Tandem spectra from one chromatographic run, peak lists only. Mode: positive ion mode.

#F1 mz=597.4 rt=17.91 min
m/z, Abund
82.0, 4
137.1, 4
185.1, 4
253.1, 4
255.2, 5
259.4, 4
264.1, 4
270.3, 5
287.0, 4
294.9, 5
344.8, 5
435.4, 8
436.4, 4
459.3, 4
479.3, 6
508.6, 4
527.9, 4
570.1, 4
595.2, 4
595.4, 4
597.4, 100

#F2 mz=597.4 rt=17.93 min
m/z, Abund
65.3, 3
159.0, 3
184.0, 3
186.8, 2
205.1, 3
227.0, 3
255.2, 3
306.9, 3
336.9, 2
380.4, 2
389.2, 3
435.4, 5
464.7, 2
465.4, 2
501.4, 2
503.5, 2
527.0, 3
543.4, 3
564.8, 3
594.4, 3
597.2, 4
597.4, 100

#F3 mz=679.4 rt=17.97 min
m/z, Abund
48.4, 3
68.8, 2
190.5, 3
200.2, 3
217.0, 3
283.3, 2
306.9, 3
323.2, 2
365.9, 3
401.1, 3
404.2, 3
537.3, 3
579.8, 2
597.4, 2
608.0, 2
639.0, 3
648.0, 3
666.7, 3
677.1, 4
677.4, 6
679.4, 100
679.6, 2

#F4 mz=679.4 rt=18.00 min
m/z, Abund
49.9, 3
53.4, 2
145.8, 3
146.1, 3
178.5, 3
193.1, 2
205.1, 3
213.1, 3
219.2, 2
239.1, 2
322.3, 3
435.1, 2
445.9, 3
457.3, 2
536.4, 2
615.8, 3
648.1, 3
649.9, 3
677.4, 10
677.4, 6
679.1, 2
679.4, 100

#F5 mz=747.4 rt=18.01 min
m/z, Abund
56.8, 7
73.1, 7
91.5, 7
129.0, 7
164.5, 7
169.0, 7
171.1, 7
173.5, 7
217.1, 100
218.1, 18
226.9, 7
243.9, 8
267.0, 8
299.2, 7
322.2, 6
347.0, 7
391.0, 7
456.3, 7
474.2, 8
495.3, 7
514.4, 7
747.6, 7

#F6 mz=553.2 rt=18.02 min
m/z, Abund
59.4, 6
91.0, 6
116.0, 6
125.1, 7
153.3, 5
179.2, 6
219.1, 5
227.0, 5
253.2, 6
285.1, 10
299.2, 16
300.2, 10
331.3, 6
337.1, 6
364.5, 6
432.1, 5
497.5, 6
511.0, 8
517.3, 6
550.6, 9
551.6, 8
553.3, 100

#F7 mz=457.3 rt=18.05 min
m/z, Abund
109.6, 7
141.0, 8
173.1, 8
184.9, 6
270.8, 7
283.3, 6
291.2, 9
301.0, 8
303.2, 8
310.2, 7
329.2, 6
370.0, 7
371.2, 7
393.2, 9
400.3, 7
418.0, 6
440.4, 7
454.3, 6
455.3, 43
457.2, 8
457.2, 6
457.3, 100

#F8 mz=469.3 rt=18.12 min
m/z, Abund
130.0, 5
145.0, 6
200.9, 5
226.9, 6
231.7, 5
232.6, 6
282.5, 7
294.9, 7
298.5, 5
352.9, 7
408.4, 6
417.9, 5
425.0, 7
433.3, 6
460.3, 7
467.3, 10
467.4, 6
467.8, 16
469.0, 6
469.3, 6
469.3, 100
469.4, 6

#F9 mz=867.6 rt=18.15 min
m/z, Abund
70.3, 10
195.0, 12
200.9, 9
206.7, 9
226.9, 19
279.2, 10
294.9, 9
304.3, 16
323.0, 9
404.9, 9
435.3, 10
451.4, 9
480.4, 9
545.4, 9
566.9, 9
598.5, 11
619.6, 10
728.9, 11
864.6, 9
865.7, 12
867.6, 100
867.7, 14

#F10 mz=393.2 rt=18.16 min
m/z, Abund
83.4, 4
112.6, 5
149.0, 5
158.1, 4
171.0, 4
178.1, 5
183.1, 4
201.7, 6
215.2, 4
228.6, 4
236.2, 4
260.0, 4
265.9, 4
271.0, 5
314.3, 5
315.1, 4
375.3, 4
382.8, 4
390.3, 4
391.3, 5
393.2, 100
393.3, 8

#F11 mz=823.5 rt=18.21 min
m/z, Abund
161.0, 10
226.9, 14
233.8, 10
319.3, 10
328.2, 9
342.0, 9
362.9, 14
376.3, 10
397.3, 10
400.1, 9
418.6, 9
423.3, 11
455.3, 9
469.4, 9
490.9, 11
549.4, 9
581.1, 9
682.4, 10
714.5, 9
823.4, 9
823.5, 100
823.7, 10

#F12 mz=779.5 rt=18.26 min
m/z, Abund
49.4, 9
171.2, 9
173.1, 8
175.1, 10
184.1, 15
191.1, 8
211.2, 10
217.1, 9
227.0, 9
229.0, 8
294.9, 8
430.9, 9
437.2, 8
524.9, 8
534.3, 10
601.4, 9
727.7, 13
733.5, 9
764.3, 11
776.5, 12
779.2, 10
779.5, 100

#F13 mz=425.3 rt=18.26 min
m/z, Abund
99.2, 7
123.2, 7
155.1, 8
188.1, 9
198.5, 7
211.7, 8
220.4, 6
249.3, 8
269.1, 8
290.1, 8
323.2, 7
325.2, 7
338.1, 7
354.2, 18
355.3, 7
362.8, 7
380.2, 9
385.2, 8
406.3, 7
423.3, 14
425.3, 100
425.4, 7

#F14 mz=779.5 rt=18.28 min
m/z, Abund
91.0, 6
113.0, 7
175.1, 7
184.1, 22
273.9, 6
312.3, 8
336.9, 7
362.2, 8
430.9, 8
442.9, 7
447.9, 6
468.4, 7
497.3, 6
497.3, 7
522.9, 8
560.9, 7
775.8, 7
777.3, 8
777.5, 9
777.6, 8
779.2, 10
779.5, 100

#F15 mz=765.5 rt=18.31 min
m/z, Abund
82.7, 8
82.7, 11
86.8, 8
159.0, 8
194.3, 7
218.9, 7
227.0, 11
229.0, 8
288.2, 8
337.1, 8
353.2, 8
388.8, 7
424.2, 8
499.4, 9
527.3, 7
559.1, 9
586.6, 11
600.5, 8
615.6, 8
732.5, 10
763.5, 9
765.5, 100

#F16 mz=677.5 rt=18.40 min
m/z, Abund
130.0, 7
159.0, 13
162.0, 6
183.0, 9
218.1, 10
271.0, 8
322.3, 7
326.9, 7
352.9, 7
371.2, 6
389.3, 8
415.5, 7
422.1, 6
440.1, 7
473.1, 7
513.4, 10
535.1, 7
628.2, 7
631.2, 6
652.4, 8
675.7, 13
677.5, 100

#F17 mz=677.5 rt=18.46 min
m/z, Abund
196.7, 10
217.1, 8
266.0, 10
271.0, 10
313.3, 10
356.2, 10
376.3, 9
401.9, 10
406.9, 9
407.0, 8
408.0, 8
421.4, 8
421.4, 9
441.0, 9
441.3, 8
472.9, 10
516.0, 8
668.0, 9
675.4, 9
675.7, 9
677.5, 100
677.7, 8

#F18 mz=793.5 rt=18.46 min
m/z, Abund
48.2, 10
90.2, 10
121.0, 8
149.8, 10
159.0, 9
173.9, 8
187.1, 8
198.4, 9
227.0, 9
304.0, 8
308.9, 10
376.3, 10
434.9, 9
483.3, 7
519.9, 7
542.3, 8
634.5, 8
791.5, 8
791.7, 26
793.6, 100
793.7, 18
793.7, 12

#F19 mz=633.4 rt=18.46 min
m/z, Abund
74.2, 5
92.5, 6
136.1, 6
159.0, 15
226.9, 17
239.0, 6
253.0, 5
317.2, 5
343.1, 5
345.2, 5
356.7, 5
362.9, 23
374.2, 6
430.9, 9
572.5, 5
615.6, 5
625.9, 6
630.2, 5
631.1, 11
631.5, 6
633.3, 10
633.5, 100

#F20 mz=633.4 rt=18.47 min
m/z, Abund
159.0, 8
199.0, 5
217.1, 5
226.9, 21
231.9, 5
239.6, 5
270.0, 5
289.1, 5
309.1, 5
322.5, 5
337.2, 5
346.3, 5
362.9, 10
363.3, 5
487.1, 5
623.1, 5
631.1, 11
631.4, 7
631.6, 5
633.2, 5
633.4, 100
633.6, 5

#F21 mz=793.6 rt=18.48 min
m/z, Abund
50.7, 5
57.9, 5
87.4, 6
95.8, 5
159.0, 5
173.1, 5
226.9, 12
270.9, 5
296.1, 4
327.2, 6
376.3, 8
376.3, 5
457.8, 5
507.1, 5
524.8, 5
525.0, 5
748.6, 6
775.5, 4
791.7, 7
793.2, 5
793.6, 100
793.7, 8

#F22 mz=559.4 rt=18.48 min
m/z, Abund
61.1, 9
80.2, 14
81.7, 9
126.0, 9
150.1, 11
159.0, 9
175.0, 9
227.0, 12
287.1, 9
292.1, 13
300.9, 9
325.0, 9
356.2, 9
362.9, 10
453.2, 12
478.0, 10
545.5, 11
556.8, 12
557.4, 24
557.4, 23
559.1, 10
559.4, 100

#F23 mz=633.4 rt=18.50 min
m/z, Abund
159.0, 10
222.7, 6
226.9, 26
314.2, 5
362.5, 5
362.9, 24
427.1, 5
430.9, 11
482.2, 7
483.4, 6
495.4, 6
499.4, 5
517.4, 7
521.2, 5
522.3, 5
530.4, 6
615.5, 5
617.4, 5
630.4, 7
631.1, 9
633.1, 8
633.4, 100

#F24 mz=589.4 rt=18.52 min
m/z, Abund
57.9, 5
173.1, 10
176.2, 4
176.3, 5
312.8, 4
314.4, 4
320.9, 4
411.4, 5
413.3, 5
430.9, 4
455.3, 11
456.8, 5
531.6, 5
538.2, 4
541.1, 4
551.0, 4
585.9, 4
586.9, 4
587.4, 7
587.6, 5
589.4, 100
589.5, 6

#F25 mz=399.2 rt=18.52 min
m/z, Abund
96.5, 9
102.2, 6
105.4, 5
130.0, 7
156.9, 6
159.0, 5
221.5, 7
235.9, 6
247.2, 6
261.0, 7
266.0, 9
287.1, 6
326.5, 5
329.2, 7
353.1, 6
381.3, 7
396.3, 6
397.2, 5
397.3, 7
397.3, 8
399.2, 100
399.3, 14

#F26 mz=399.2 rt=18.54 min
m/z, Abund
66.9, 6
116.1, 6
130.0, 7
156.1, 6
159.0, 6
159.1, 6
198.0, 6
198.1, 7
207.0, 6
267.0, 6
279.5, 6
297.2, 8
312.3, 5
317.3, 6
329.2, 6
332.3, 6
388.8, 6
397.3, 7
397.4, 6
399.1, 6
399.2, 100
399.3, 8

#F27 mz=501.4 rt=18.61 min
m/z, Abund
159.0, 4
160.0, 2
182.9, 2
184.9, 2
203.5, 2
226.9, 11
233.0, 2
252.9, 3
261.1, 3
332.6, 2
342.7, 2
362.9, 3
393.5, 2
458.3, 2
482.3, 2
495.4, 2
497.5, 3
499.3, 2
499.4, 4
499.8, 2
501.3, 3
501.4, 100

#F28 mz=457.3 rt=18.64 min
m/z, Abund
55.1, 3
128.1, 3
163.7, 3
176.1, 2
217.1, 3
236.0, 3
245.0, 3
252.9, 3
259.2, 3
316.9, 3
339.1, 2
361.3, 3
363.2, 3
381.1, 4
393.2, 4
395.4, 2
433.3, 3
455.3, 14
455.6, 2
457.1, 3
457.2, 3
457.3, 100

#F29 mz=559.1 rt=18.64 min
m/z, Abund
216.9, 3
242.9, 3
353.1, 3
380.5, 3
384.2, 3
399.3, 3
425.8, 3
465.2, 3
481.4, 3
506.7, 3
510.3, 3
520.0, 4
551.4, 3
552.1, 3
555.4, 3
556.5, 3
557.4, 5
558.7, 4
558.9, 3
559.1, 100
559.4, 76
559.5, 5

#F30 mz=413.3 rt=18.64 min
m/z, Abund
45.6, 6
125.1, 4
151.1, 4
205.1, 5
250.9, 4
270.5, 4
272.7, 4
278.7, 5
281.5, 6
297.6, 4
305.0, 5
340.5, 4
348.3, 5
348.9, 4
349.3, 5
351.3, 4
353.3, 5
371.2, 4
372.2, 4
411.2, 5
411.3, 5
413.3, 100

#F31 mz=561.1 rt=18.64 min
m/z, Abund
559.1, 100
559.4, 41
561.1, 37
561.4, 8

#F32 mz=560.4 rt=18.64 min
m/z, Abund
111.2, 5
125.5, 4
139.9, 5
175.9, 5
230.3, 5
295.8, 4
305.0, 4
309.2, 4
359.2, 5
369.5, 5
409.3, 5
430.9, 4
455.2, 5
483.0, 5
494.4, 4
513.4, 4
523.5, 4
532.2, 5
558.2, 4
558.8, 4
560.1, 100
560.4, 62

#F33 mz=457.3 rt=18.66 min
m/z, Abund
105.3, 2
127.2, 2
158.2, 2
177.1, 2
189.1, 2
200.7, 2
203.0, 2
254.2, 2
272.2, 2
272.6, 2
313.1, 2
314.2, 2
329.2, 2
393.2, 2
395.0, 2
416.5, 2
440.2, 2
447.9, 2
454.3, 2
455.3, 16
457.2, 2
457.3, 100

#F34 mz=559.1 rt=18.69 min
m/z, Abund
66.4, 3
108.4, 3
203.9, 4
216.9, 3
261.1, 4
284.9, 3
297.1, 5
339.8, 3
381.9, 4
410.1, 5
425.2, 4
464.5, 4
466.2, 4
487.1, 4
494.1, 4
495.3, 4
502.3, 4
556.3, 4
557.4, 6
557.4, 9
559.1, 100
559.4, 55

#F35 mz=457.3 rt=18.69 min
m/z, Abund
123.0, 4
147.6, 4
159.0, 3
159.7, 4
179.0, 4
217.1, 4
223.1, 4
274.8, 4
317.7, 3
320.9, 4
327.5, 3
357.5, 4
372.2, 3
393.2, 6
397.2, 3
397.4, 4
427.7, 4
455.2, 4
455.3, 34
455.4, 5
457.3, 100
457.5, 4

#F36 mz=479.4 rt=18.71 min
m/z, Abund
130.0, 9
167.1, 9
185.0, 9
225.1, 14
236.2, 9
279.2, 9
321.3, 25
322.3, 11
327.6, 11
374.0, 9
421.4, 22
422.4, 13
423.4, 15
459.3, 9
460.3, 10
461.4, 43
462.4, 28
463.4, 16
464.4, 9
477.3, 9
477.4, 10
479.4, 100

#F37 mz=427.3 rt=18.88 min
m/z, Abund
90.1, 7
129.6, 6
133.1, 6
138.1, 6
159.0, 6
193.2, 5
227.0, 25
227.2, 6
231.1, 6
257.9, 7
259.1, 6
272.4, 6
285.3, 7
293.1, 5
315.3, 6
344.3, 6
357.2, 13
360.2, 7
370.2, 6
382.2, 6
386.2, 6
427.3, 100

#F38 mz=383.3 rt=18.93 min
m/z, Abund
72.1, 5
108.9, 6
158.8, 5
173.1, 5
184.9, 5
198.1, 5
201.9, 6
215.0, 6
217.1, 7
255.2, 6
312.9, 6
323.0, 5
326.0, 5
339.0, 6
342.2, 6
346.7, 6
350.8, 6
381.2, 6
381.3, 7
381.3, 6
383.2, 7
383.3, 100

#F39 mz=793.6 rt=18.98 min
m/z, Abund
150.1, 8
164.1, 9
178.1, 8
206.2, 10
220.2, 11
221.2, 59
222.2, 16
235.2, 9
236.2, 10
249.2, 8
250.2, 56
251.2, 10
266.2, 16
294.2, 10
301.2, 8
362.3, 9
381.3, 8
408.3, 100
409.3, 9
791.7, 12
793.5, 11
793.7, 11

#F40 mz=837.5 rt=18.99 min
m/z, Abund
159.0, 10
173.1, 17
221.2, 20
227.0, 24
236.2, 16
250.2, 28
251.2, 14
362.3, 12
363.3, 11
408.3, 24
430.9, 16
455.3, 23
455.3, 29
462.4, 17
498.9, 11
727.7, 10
778.7, 12
779.7, 10
833.8, 22
834.8, 23
835.8, 23
837.6, 100

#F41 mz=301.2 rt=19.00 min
m/z, Abund
50.4, 7
90.2, 5
155.5, 5
174.1, 6
181.6, 6
184.9, 5
186.0, 5
211.2, 5
229.2, 5
249.4, 5
276.3, 7
283.2, 5
299.1, 5
299.2, 8
301.1, 13
301.2, 100

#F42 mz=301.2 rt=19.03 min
m/z, Abund
56.7, 5
86.1, 6
101.0, 7
149.1, 5
159.2, 5
204.1, 6
214.1, 5
215.0, 5
222.8, 5
235.0, 5
235.7, 5
243.2, 5
258.2, 5
260.4, 5
265.4, 5
272.8, 5
283.2, 5
286.0, 5
299.5, 5
301.1, 5
301.1, 18
301.2, 100

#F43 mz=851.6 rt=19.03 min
m/z, Abund
51.6, 6
76.7, 6
192.1, 6
220.2, 6
251.8, 7
267.0, 6
301.2, 6
302.2, 8
360.2, 6
368.3, 6
376.2, 7
464.4, 7
465.2, 7
465.3, 6
469.3, 6
548.5, 6
719.5, 6
732.6, 6
815.2, 6
849.7, 7
851.6, 100
851.7, 6

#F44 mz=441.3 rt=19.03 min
m/z, Abund
111.3, 9
169.0, 9
187.9, 10
191.9, 10
222.1, 9
301.2, 12
305.2, 9
320.9, 11
334.1, 9
358.2, 11
371.2, 23
395.2, 9
400.4, 9
419.8, 10
421.4, 9
422.4, 13
438.2, 15
438.8, 9
439.2, 11
439.4, 14
441.2, 10
441.3, 100

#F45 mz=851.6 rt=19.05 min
m/z, Abund
111.3, 7
157.0, 5
195.0, 6
217.1, 6
262.1, 5
301.2, 18
362.9, 7
437.2, 9
463.1, 6
463.3, 5
573.2, 6
667.7, 6
675.2, 6
760.7, 7
816.7, 5
826.4, 5
831.7, 8
847.8, 5
849.4, 7
849.7, 6
850.1, 6
851.6, 100

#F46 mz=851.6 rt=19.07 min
m/z, Abund
122.1, 7
150.1, 6
194.8, 6
198.0, 6
226.9, 6
242.9, 6
252.9, 7
302.2, 9
315.2, 8
337.9, 7
366.9, 6
401.9, 7
422.4, 7
449.2, 6
464.7, 7
481.6, 7
537.8, 7
670.9, 7
785.5, 6
848.5, 6
849.8, 8
851.6, 100

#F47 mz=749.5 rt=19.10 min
m/z, Abund
117.1, 7
135.0, 8
184.9, 7
217.1, 7
225.1, 7
338.1, 7
379.9, 9
447.9, 8
465.2, 7
475.0, 7
524.9, 7
592.4, 7
627.1, 7
683.1, 7
684.4, 9
699.6, 6
733.3, 7
742.5, 7
746.6, 7
749.2, 10
749.5, 100
749.7, 9

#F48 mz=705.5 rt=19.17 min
m/z, Abund
49.9, 8
159.0, 23
227.0, 45
227.0, 7
228.0, 7
266.0, 7
269.0, 6
294.9, 10
307.3, 6
362.9, 22
401.9, 7
430.9, 21
431.9, 7
437.2, 9
498.9, 10
506.4, 7
566.9, 8
567.9, 7
702.4, 7
703.8, 8
705.5, 100
705.6, 7

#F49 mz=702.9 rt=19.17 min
m/z, Abund
60.3, 28
157.1, 21
159.0, 58
175.1, 19
214.7, 21
226.9, 100
228.0, 18
228.0, 22
266.0, 21
327.2, 19
362.9, 64
430.9, 91
431.9, 38
498.9, 23
533.6, 23
543.8, 22
597.8, 25
669.2, 19
687.6, 27
688.6, 24
699.4, 23
700.7, 23

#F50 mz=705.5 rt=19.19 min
m/z, Abund
81.7, 6
159.0, 21
160.9, 6
175.0, 6
226.9, 40
242.9, 6
362.9, 17
363.0, 6
430.9, 31
437.2, 6
498.9, 8
527.5, 6
566.9, 9
638.2, 6
660.3, 6
687.5, 6
702.4, 6
703.3, 8
703.9, 6
705.5, 100
705.6, 8
705.7, 12

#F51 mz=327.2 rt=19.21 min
m/z, Abund
51.9, 4
83.9, 7
124.8, 5
129.3, 4
132.7, 4
159.0, 4
162.8, 4
196.0, 5
237.1, 4
240.9, 5
259.8, 6
261.1, 14
262.1, 5
299.2, 5
309.1, 5
311.1, 5
314.2, 4
324.8, 6
325.1, 6
325.2, 6
325.3, 6
327.2, 100

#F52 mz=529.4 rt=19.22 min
m/z, Abund
174.0, 10
174.9, 10
227.0, 25
265.2, 10
298.2, 11
301.6, 11
309.9, 9
327.2, 10
329.2, 15
333.3, 9
345.3, 9
438.4, 9
446.8, 13
452.7, 14
463.2, 13
526.3, 11
526.4, 11
527.4, 11
527.4, 23
529.0, 13
529.4, 100
529.5, 16

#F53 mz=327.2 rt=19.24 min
m/z, Abund
59.0, 7
67.9, 8
75.7, 6
128.4, 6
188.7, 7
203.0, 6
243.1, 7
249.3, 6
261.1, 16
262.1, 6
282.3, 6
284.1, 6
284.3, 7
285.1, 6
295.9, 7
301.5, 6
311.3, 7
325.1, 6
325.2, 7
327.2, 9
327.2, 100
327.4, 7

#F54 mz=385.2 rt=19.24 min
m/z, Abund
82.4, 7
154.7, 8
159.0, 8
186.0, 8
191.0, 10
213.7, 8
249.1, 7
251.9, 8
287.1, 21
289.1, 7
299.1, 10
315.5, 8
327.2, 8
342.0, 7
345.3, 7
365.2, 8
366.7, 7
380.3, 10
383.3, 22
383.3, 29
384.9, 9
385.2, 100

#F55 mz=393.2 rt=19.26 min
m/z, Abund
58.9, 2
91.0, 2
126.1, 2
143.4, 3
152.9, 2
159.0, 4
223.9, 3
231.2, 2
255.8, 2
261.1, 2
279.9, 2
287.3, 2
319.2, 3
327.2, 16
328.2, 5
329.3, 2
370.7, 2
390.2, 2
391.2, 2
393.0, 2
393.2, 100
393.3, 4

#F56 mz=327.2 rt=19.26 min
m/z, Abund
48.7, 6
121.3, 7
175.4, 6
214.6, 5
261.1, 14
261.7, 9
265.2, 5
287.7, 6
288.1, 7
325.1, 8
325.3, 7
327.0, 6
327.2, 100

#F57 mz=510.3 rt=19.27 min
m/z, Abund
122.1, 8
147.1, 7
159.0, 8
177.1, 8
207.1, 9
361.2, 7
367.2, 7
377.3, 7
395.0, 7
397.3, 6
439.1, 6
441.3, 12
443.2, 7
474.3, 7
495.4, 7
507.5, 9
507.5, 8
508.5, 7
508.5, 9
510.3, 100
510.4, 7
510.5, 7

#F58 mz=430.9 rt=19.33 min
m/z, Abund
49.5, 5
76.9, 6
88.3, 5
90.0, 7
126.0, 6
141.3, 5
145.1, 6
159.0, 11
160.0, 6
196.2, 7
206.1, 5
223.5, 5
227.0, 100
227.9, 5
275.2, 7
294.9, 11
311.3, 5
312.2, 6
315.1, 6
384.2, 5
429.3, 5
431.2, 5

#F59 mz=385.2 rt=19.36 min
m/z, Abund
125.7, 4
144.9, 4
146.1, 4
171.0, 8
213.2, 4
213.3, 5
216.8, 4
219.6, 4
249.9, 4
253.0, 4
256.9, 5
284.8, 4
296.7, 4
339.3, 4
351.5, 4
367.8, 5
376.1, 5
383.3, 10
385.0, 5
385.1, 4
385.1, 5
385.2, 100

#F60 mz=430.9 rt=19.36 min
m/z, Abund
66.8, 8
91.0, 9
118.9, 9
131.4, 14
149.0, 8
158.0, 9
159.0, 24
226.9, 100
248.2, 7
261.1, 8
295.9, 7
315.2, 8
371.2, 7
386.2, 7
413.0, 9
413.2, 10
428.3, 7
429.3, 8
429.3, 9
429.4, 7
431.2, 13
431.3, 10

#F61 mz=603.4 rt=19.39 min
m/z, Abund
66.9, 11
72.0, 10
131.0, 11
159.0, 10
173.1, 15
198.0, 11
227.0, 32
251.1, 10
257.0, 12
294.9, 10
305.2, 10
339.1, 11
385.2, 10
401.9, 17
406.2, 12
533.3, 12
586.3, 11
599.8, 10
601.5, 14
601.6, 13
603.4, 100
603.5, 15

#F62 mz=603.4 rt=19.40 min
m/z, Abund
103.6, 10
119.7, 10
159.0, 17
165.0, 8
173.1, 17
202.5, 8
219.2, 9
299.2, 9
300.2, 8
321.1, 8
329.2, 8
331.2, 8
348.2, 10
401.9, 16
441.3, 8
465.2, 9
466.4, 8
583.5, 8
599.6, 9
601.5, 25
601.5, 9
603.4, 100

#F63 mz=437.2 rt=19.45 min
m/z, Abund
48.0, 9
97.0, 8
108.0, 8
113.0, 8
125.1, 8
140.8, 8
167.1, 8
226.9, 10
273.0, 8
301.1, 8
301.2, 8
305.2, 10
357.4, 19
358.4, 10
371.2, 19
382.7, 8
395.4, 9
434.6, 9
437.2, 100
437.3, 12
437.3, 11
437.4, 12

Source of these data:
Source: Peltigera hymenina (lichen)
Acquired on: maXis
Preparation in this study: Lichen surface scraped with a needle, extracted with organic solvent (50:50 acetonitrile/water), analysed by UHPLC on a C18 column with Maxis Q-TOF, positive ESI, data-dependent MS/MS.
Method: UHPLC C18, Maxis Q-TOF, positive ESI
Material: lichen surface scrape
Extract: 50:50 acetonitrile/water
Title: Peltigera sp Lichen Average Surface Scrape
